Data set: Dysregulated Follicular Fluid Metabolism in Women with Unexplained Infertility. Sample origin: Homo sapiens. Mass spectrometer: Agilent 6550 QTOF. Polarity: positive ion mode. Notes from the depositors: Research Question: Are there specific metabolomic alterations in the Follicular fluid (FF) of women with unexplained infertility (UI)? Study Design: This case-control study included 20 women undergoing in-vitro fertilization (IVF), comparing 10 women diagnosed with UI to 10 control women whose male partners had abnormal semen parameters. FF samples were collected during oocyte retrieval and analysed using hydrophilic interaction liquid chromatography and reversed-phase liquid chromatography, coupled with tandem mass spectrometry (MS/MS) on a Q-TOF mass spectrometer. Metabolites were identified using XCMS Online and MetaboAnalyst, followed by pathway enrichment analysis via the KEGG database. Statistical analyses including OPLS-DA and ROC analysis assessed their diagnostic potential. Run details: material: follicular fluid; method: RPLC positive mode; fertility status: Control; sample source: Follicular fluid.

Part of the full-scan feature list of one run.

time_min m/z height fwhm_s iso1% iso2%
0.60 162.0559 5.7e2 12 - -
0.60 237.0613 5.7e2 18 - -
0.60 176.1006 5.2e2 34 - -
0.60 173.0539 4.8e2 32 - -
0.60 230.0861 3.9e2 22 - -
0.60 253.1420 3.3e2 18 - -
0.61 317.0078 6.3e2 14 - -
0.61 161.0372 5.9e2 33 - -
0.61 101.0253 5.2e2 11 - -
0.61 191.1038 4.0e2 11 - -
0.61 279.2290 3.6e2 28 - -
0.63 484.6302 4.0e2 57 - -
0.63 360.7000 3.9e2 23 - -
0.65 149.9403 6.8e2 21 - -
0.65 185.0398 6.0e2 44 - -
0.65 211.0871 5.2e2 26 - -
0.65 249.0531 4.7e2 29 - -
0.65 235.0923 4.4e2 30 - -
0.65 150.0540 4.3e2 10 - -
0.65 383.3243 3.8e2 11 - -
0.65 202.0421 3.3e2 11 - -
0.66 137.0676 1.3e3 25 - -
0.66 108.0444 9.3e2 44 - -
0.66 163.0345 7.6e2 19 - -
0.66 157.0508 6.8e2 21 - -
0.66 326.2910 4.7e2 32 - -
0.66 134.0255 3.8e2 14 - -
0.66 255.2285 3.7e2 21 - -
0.70 135.0427 2.6e3 48 - -
0.70 147.0514 1.0e3 11 - -
0.70 181.0826 7.1e2 33 - -
0.70 143.0808 4.7e2 12 - -
0.70 240.0255 3.8e2 16 - -
0.72 207.0980 5.9e2 44 - -
0.72 187.0011 5.8e2 9 - -
0.72 127.9778 5.1e2 10 - -
0.72 420.6547 4.8e2 19 - -
0.72 281.2449 4.3e2 8 - -
0.72 155.1059 4.1e2 7 - -
0.72 188.9818 4.0e2 30 - -
0.72 191.0782 3.8e2 30 - -
0.72 542.5874 3.8e2 20 - -
0.74 370.3502 4.3e2 9 - -
0.74 536.5707 3.6e2 20 - -
0.74 164.9253 3.5e2 12 - -
0.75 165.0522 7.8e2 17 - -
0.75 197.0779 4.8e2 14 - -
0.75 237.1441 3.9e2 12 - -
0.75 241.9526 3.8e2 14 - -
0.77 157.0305 6.3e2 7 - -
0.79 147.0433 1.2e3 13 - -
0.79 207.0773 5.6e2 25 - -
0.79 179.9878 5.2e2 19 - -
0.79 370.7113 4.6e2 15 - -
0.79 232.9415 4.6e2 21 - -
0.79 201.0736 4.3e2 14 - -
0.80 162.0563 6.6e2 11 - -
0.80 150.0244 5.8e2 31 - -
0.80 161.0581 4.8e2 11 - -
0.80 144.9945 4.8e2 13 - -
0.80 107.5427 4.7e2 45 - -
0.80 188.0676 4.6e2 23 - -
0.80 231.0839 4.4e2 12 - -
0.80 171.9810 4.0e2 20 - -
0.84 153.0556 7.0e2 9 - -
0.84 186.9952 5.5e2 13 - -
0.84 225.9563 5.0e2 51 - -
0.84 361.9749 4.7e2 10 - -
0.84 265.0585 4.5e2 42 - -
0.84 298.0118 4.2e2 9 - -
0.84 338.3382 3.7e2 11 - -
0.84 201.0024 3.6e2 11 - -
0.86 240.0815 5.5e2 43 - -
0.86 206.9834 4.5e2 10 - -
0.86 117.0189 4.2e2 11 - -
0.86 235.0930 4.1e2 8 - -
0.86 126.0637 4.0e2 10 - -
0.86 663.4457 3.3e2 19 - -
0.90 209.9595 7.0e2 19 - -
0.90 195.0979 6.1e2 13 - -
0.90 273.1069 5.0e2 39 - -
0.90 191.9156 4.9e2 20 - -
0.90 212.9857 3.8e2 12 - -
0.90 344.9629 3.6e2 20 - -
0.90 437.3404 3.3e2 10 - -
0.92 101.0206 4.6e2 17 - -
0.92 207.9469 4.1e2 11 - -
0.92 256.9689 4.0e2 18 - -
0.94 253.1429 4.5e2 8 - -
0.94 234.1122 4.3e2 34 - -
0.95 204.0053 6.0e2 8 - -
0.95 151.0375 5.9e2 16 - -
0.95 269.9735 5.2e2 16 - -
0.95 255.1006 4.8e2 48 - -
0.95 198.0019 4.3e2 9 - -
0.95 129.0999 3.5e2 12 - -
0.97 125.0677 3.3e2 9 - -
1.01 201.0407 5.9e3 17 - -
1.01 193.0427 2.4e3 36 - -
1.10 187.0550 1.2e4 13 - -
1.10 245.0718 3.7e3 16 - -
1.16 132.9854 1.2e4 11 - -
1.16 226.0421 1.1e4 11 - -
1.16 219.0236 4.4e3 16 - -
1.16 214.0020 2.1e3 31 - -
1.23 355.0314 1.4e4 11 - -
1.23 161.0164 1.3e4 20 - -
1.23 231.0807 1.1e4 11 - -
1.23 207.0120 8.7e3 11 - -
1.23 220.0648 7.3e3 11 - -
1.23 581.0480 5.6e3 11 - -
1.23 179.0876 3.9e3 15 - -
1.23 148.0329 3.0e3 27 - -
1.23 234.9793 2.5e3 18 - -
1.23 174.0124 2.3e3 18 - -
1.23 212.9969 2.1e3 15 - -
1.23 243.0803 2.1e3 23 - -
1.23 173.0390 1.6e3 13 - -
1.28 178.0563 1.5e4 15 - -
1.28 110.0697 1.5e4 35 - -
1.28 194.0198 1.1e4 11 - -
1.28 343.0222 1.1e4 11 - -
1.28 151.0455 9.5e3 18 - -
1.28 398.9825 9.0e3 11 - -
1.28 302.1172 8.7e3 11 - -
1.28 198.0826 7.9e3 15 - -
1.28 163.0318 6.7e3 15 - -
1.28 400.9796 6.5e3 11 - -
1.28 147.1109 5.3e3 35 - -
1.28 265.0769 4.4e3 22 - -
1.28 168.0605 4.0e3 14 - -
1.28 707.1296 3.6e3 11 - -
1.28 280.0865 2.3e3 11 - -
1.33 161.1261 1.3e4 14 - -
1.33 189.1320 1.3e4 14 - -
1.33 352.1610 1.1e4 23 - -
1.33 140.0664 1.0e4 23 - -
1.33 232.9831 9.1e3 26 - -
1.33 150.0567 9.0e3 11 - -
1.33 133.0299 7.4e3 11 - -
1.33 456.9403 3.8e3 14 - -
1.33 350.1170 2.9e3 15 - -
1.33 331.1073 1.9e3 22 - -
1.41 316.1330 1.5e4 18 - -
1.41 227.1222 1.1e4 19 - -
1.41 282.1165 9.2e3 23 - -
1.41 144.0787 7.7e3 28 15 -
1.41 236.9952 6.8e3 28 - -
1.41 170.0576 3.9e3 26 - -
1.41 338.1152 3.5e3 15 - -
1.41 350.2243 3.2e3 19 - -
1.41 154.9673 1.4e3 20 - -
1.41 310.1259 1.3e3 16 - -
1.41 263.0096 1.1e3 36 - -
1.41 216.0172 1.0e3 33 - -
1.46 276.1412 1.1e4 19 13 -
1.46 171.1470 9.6e3 20 - -
1.46 294.1515 7.1e3 19 - -
1.46 150.0749 6.8e3 23 - -
1.46 258.9768 2.2e3 24 - -
1.46 424.9952 8.4e2 20 - -
1.53 124.0852 1.5e4 15 - -
1.53 224.0264 1.4e4 20 12 -
1.53 102.0452 1.3e4 15 - -
1.53 131.0477 1.3e4 15 - -
1.53 590.1489 1.2e4 15 - -
1.53 149.0576 1.2e4 15 - -
1.53 107.0476 1.1e4 15 - -
1.53 526.9932 1.0e4 20 24 37
1.53 104.0683 1.0e4 12 - -
1.53 160.0949 9.6e3 20 - -
1.53 265.1150 9.4e3 15 - -
1.53 159.0892 8.6e3 28 - -
1.53 915.0819 7.2e3 15 - -
1.53 448.0114 6.9e3 24 - -
1.53 309.0779 6.7e3 20 - -
1.53 584.9513 6.6e3 20 20 65
1.53 121.0631 6.2e3 15 - -
1.53 485.0081 5.8e3 24 - -
1.53 119.0706 5.4e3 15 - -
1.53 143.0700 5.2e3 28 - -
1.53 228.0614 4.9e3 20 - -
1.53 425.0458 4.8e3 24 - -
1.53 182.0773 4.6e3 16 - -
1.53 117.0559 4.4e3 24 - -
1.53 413.2611 4.0e3 42 35 -
1.53 380.0242 3.8e3 28 - -
1.53 354.1646 3.8e3 16 - -
1.53 131.1163 3.7e3 19 - -
1.53 426.0312 3.6e3 28 - -
1.53 105.0682 3.5e3 15 - -
1.53 121.0382 3.2e3 20 - -
1.53 404.0503 2.6e3 28 - -
1.53 153.0630 2.6e3 24 - -
1.53 279.0802 2.6e3 20 - -
1.53 268.0055 2.5e3 15 - -
1.53 135.0790 2.0e3 29 - -
1.53 382.0402 1.8e3 30 - -
1.53 430.0019 1.7e3 30 - -
1.53 702.8643 1.7e3 15 - -
1.53 367.1473 1.5e3 24 - -
1.53 566.0984 1.5e3 20 - -
1.53 465.9786 1.4e3 15 - -
1.53 125.0689 1.1e3 42 - -
1.53 505.9711 1.1e3 15 - -
1.53 198.0503 7.1e2 15 - -
1.59 215.0136 9.6e3 36 - -
1.59 105.0321 8.4e3 17 - -
1.59 164.9184 8.3e3 29 - -
1.59 463.0270 8.0e3 20 - -
1.59 138.0890 7.8e3 13 - -
1.59 136.0732 6.1e3 21 - -
1.59 403.0641 5.9e3 24 - -
1.59 147.0740 5.5e3 39 - -
1.59 211.0926 4.7e3 28 - -
1.59 296.1324 4.7e3 21 - -
1.59 162.0539 4.1e3 16 - -
1.59 273.0716 3.5e3 16 - -
1.59 359.0745 3.3e3 17 - -
1.59 180.0626 2.9e3 13 - -
1.59 298.0935 2.8e3 24 - -
1.59 248.1077 2.8e3 17 - -
1.59 644.9067 2.8e3 20 - -
1.59 642.9092 2.8e3 20 - -
1.59 314.0537 2.7e3 20 - -
1.59 360.0597 2.6e3 20 - -
1.59 211.0150 2.5e3 30 - -
1.59 109.0743 2.4e3 21 - -
1.59 179.0426 2.4e3 25 - -
1.59 307.1108 2.0e3 24 - -
1.59 318.0523 1.7e3 21 - -
1.59 145.0307 1.7e3 21 - -
1.59 122.0589 1.7e3 53 - -
1.59 402.0090 1.3e3 25 - -
1.59 483.9887 1.3e3 15 - -
1.59 199.0923 1.2e3 15 - -
1.59 309.1254 7.8e2 21 - -
1.59 258.8152 7.0e2 21 - -
1.66 183.0610 1.0e4 25 - -
1.66 442.0979 9.2e3 30 23 -
1.66 230.0929 5.9e3 16 - -
1.66 209.0890 4.8e3 16 - -
1.66 155.0693 2.6e3 25 - -
1.66 256.8172 1.4e3 33 - -
1.66 212.0658 1.4e3 17 - -
1.66 254.8210 1.2e3 29 - -
1.66 112.1105 1.0e3 25 - -
1.66 198.8594 9.4e2 24 - -
1.66 196.8626 9.2e2 29 - -
1.74 184.0920 1.2e4 17 - -
1.74 157.0450 6.6e3 17 - -
1.74 231.0805 6.3e3 38 - -
1.74 185.1125 3.0e3 27 - -
1.74 275.0293 1.9e3 42 - -
1.74 211.1278 1.8e3 77 - -
1.74 241.0278 1.7e3 46 - -
1.74 168.0494 1.6e3 84 - -
1.74 197.0761 1.6e3 42 - -
1.74 174.0513 1.6e3 34 - -
1.74 315.0551 1.4e3 16 - -
1.74 187.0261 1.4e3 60 - -
1.74 436.0741 1.2e3 34 - -
1.74 142.9386 7.6e2 35 - -
1.81 169.0343 3.8e3 38 - -
1.81 124.0487 3.0e3 18 - -
1.81 321.1274 1.9e3 27 - -
1.81 265.0215 1.2e3 27 - -
1.81 196.0926 9.7e2 34 - -
1.81 190.0472 8.1e2 64 - -
1.88 157.0949 1.2e4 14 - -
1.88 169.0944 1.1e4 22 - -
1.88 276.1413 7.3e3 18 - -
1.88 194.1150 5.1e3 35 - -
1.88 100.1109 4.4e3 23 - -
1.88 200.1257 4.1e3 18 - -
1.88 146.1156 3.7e3 23 - -
1.88 235.1158 3.3e3 14 - -
1.88 157.0794 2.9e3 63 - -
1.88 112.0745 2.8e3 18 - -
1.88 120.0532 1.6e3 18 - -
1.88 440.0450 1.3e3 41 - -
1.96 193.1520 2.6e3 31 - -
1.96 192.1203 1.8e3 18 - -
1.96 102.0529 1.2e3 63 - -
1.96 255.1402 8.7e2 25 - -
1.96 159.9697 7.2e2 44 - -
2.04 212.0339 1.2e3 25 - -
2.04 141.0380 1.0e3 92 - -
2.04 194.9671 6.5e2 20 - -
2.10 185.0640 6.6e3 211 - -
2.10 259.0559 9.8e2 133 - -
2.10 190.9306 8.3e2 33 - -
2.16 335.0361 6.9e2 83 - -
2.22 236.1466 4.0e3 15 - -
2.22 313.1569 1.7e3 22 - -
2.22 129.1002 1.4e3 38 - -
2.22 150.9404 1.1e3 146 - -
2.22 267.0409 8.7e2 34 - -
2.22 175.0780 5.8e2 22 - -
2.29 174.1210 1.1e4 22 - -
2.29 148.0375 9.7e3 47 15 -
2.29 418.0633 9.1e3 47 22 7
2.29 142.0844 8.5e3 18 - -
2.29 453.1390 7.3e3 27 22 -
2.29 271.1127 3.5e3 22 - -
2.29 197.0032 3.3e3 249 - -
2.29 153.0871 3.1e3 35 - -
2.29 374.0739 3.0e3 47 24 -
2.29 165.0557 2.5e3 15 - -
2.29 323.0913 2.2e3 15 - -
2.29 252.1413 1.4e3 31 - -
2.29 268.0957 1.4e3 31 - -
2.29 334.1818 1.3e3 23 - -
2.29 170.0196 1.2e3 48 - -
2.29 271.0347 1.2e3 47 - -
2.29 337.1220 1.2e3 43 - -
2.29 257.0587 1.1e3 142 - -
2.29 244.1107 1.1e3 18 - -
2.29 283.1181 1.1e3 23 - -
2.29 287.0920 1.0e3 22 - -
2.29 228.0300 9.5e2 52 - -
2.29 295.1136 9.2e2 15 - -
2.29 196.0036 9.1e2 39 - -
2.29 306.0486 8.9e2 32 - -
2.29 255.0445 8.6e2 122 - -
2.29 316.0112 8.3e2 117 - -
2.29 254.1571 8.2e2 15 - -
2.29 290.0689 8.1e2 27 - -
2.29 222.1100 7.9e2 23 - -
2.29 307.1154 7.0e2 31 - -
2.29 378.0699 6.8e2 22 - -
2.29 209.0530 6.6e2 42 - -
2.29 345.1989 6.2e2 15 - -
2.29 602.1522 5.4e2 18 - -
2.35 338.0765 7.3e3 19 17 -
2.35 166.0700 6.6e3 43 - -
2.35 215.1229 6.2e3 19 - -
2.35 245.0967 5.0e3 23 - -
2.35 147.0749 4.4e3 35 - -
2.35 183.0982 3.3e3 34 - -
2.35 211.0879 3.2e3 18 - -
2.35 291.1299 3.1e3 27 - -
2.35 170.0893 2.8e3 39 - -
2.35 207.1090 2.4e3 27 - -
2.35 225.1077 2.4e3 35 - -
2.35 131.1162 2.0e3 35 - -
2.35 227.1245 1.9e3 27 - -
2.35 171.1468 1.9e3 31 - -
2.35 116.1056 1.9e3 18 - -
2.35 113.1057 1.8e3 43 - -
2.35 158.0807 1.7e3 31 - -
2.35 192.1568 1.5e3 15 - -
2.35 208.9532 1.4e3 185 - -
2.35 209.0754 1.3e3 74 - -
2.35 145.0698 1.2e3 15 - -
2.35 170.1150 1.2e3 38 - -
2.35 133.0637 1.0e3 22 - -
2.35 239.0122 1.0e3 48 - -
2.35 530.0980 1.0e3 27 - -
2.35 230.0975 9.3e2 46 - -
2.35 250.0905 8.9e2 27 - -
2.35 126.0921 7.8e2 23 - -
2.35 128.1051 7.6e2 43 - -
2.35 414.2655 7.6e2 27 - -
2.35 262.1246 7.5e2 31 - -
2.35 314.1570 6.5e2 27 - -
2.41 290.1567 1.4e4 15 16 5
2.41 134.0686 1.8e3 62 - -
2.41 114.0888 1.7e3 53 - -
2.41 154.0845 1.5e3 35 - -
2.41 414.0918 1.2e3 52 - -
2.41 178.1044 1.1e3 27 - -
2.41 225.1453 9.0e2 23 - -
2.41 125.0676 8.7e2 19 - -
2.41 159.1477 7.6e2 27 - -
2.41 206.1353 6.2e2 15 - -
2.41 317.0135 6.1e2 18 - -
2.41 171.0192 5.8e2 18 - -
2.41 152.0140 5.6e2 34 - -
2.41 229.0092 4.5e2 35 - -
2.46 218.1721 6.4e3 23 - -
2.46 198.9991 3.8e3 188 - -
2.46 286.1248 1.7e3 31 - -
2.46 172.0562 1.6e3 230 - -
2.46 149.0940 1.5e3 36 - -
2.46 165.0894 1.4e3 61 - -
2.46 189.9693 1.1e3 169 - -
2.46 156.0087 1.0e3 80 - -
2.46 172.0947 9.9e2 38 - -
2.46 274.9797 8.8e2 125 - -
2.46 260.1470 8.2e2 45 - -
2.46 304.1711 7.7e2 15 - -
2.46 189.9888 7.4e2 137 - -
2.46 257.1458 6.5e2 27 - -
2.46 214.0865 6.3e2 15 - -
2.46 113.0231 5.7e2 35 - -
2.46 112.9539 5.3e2 99 - -
2.53 154.0478 1.4e4 15 - -
2.53 240.0761 6.3e3 27 24 31
2.53 108.0434 3.9e3 24 - -
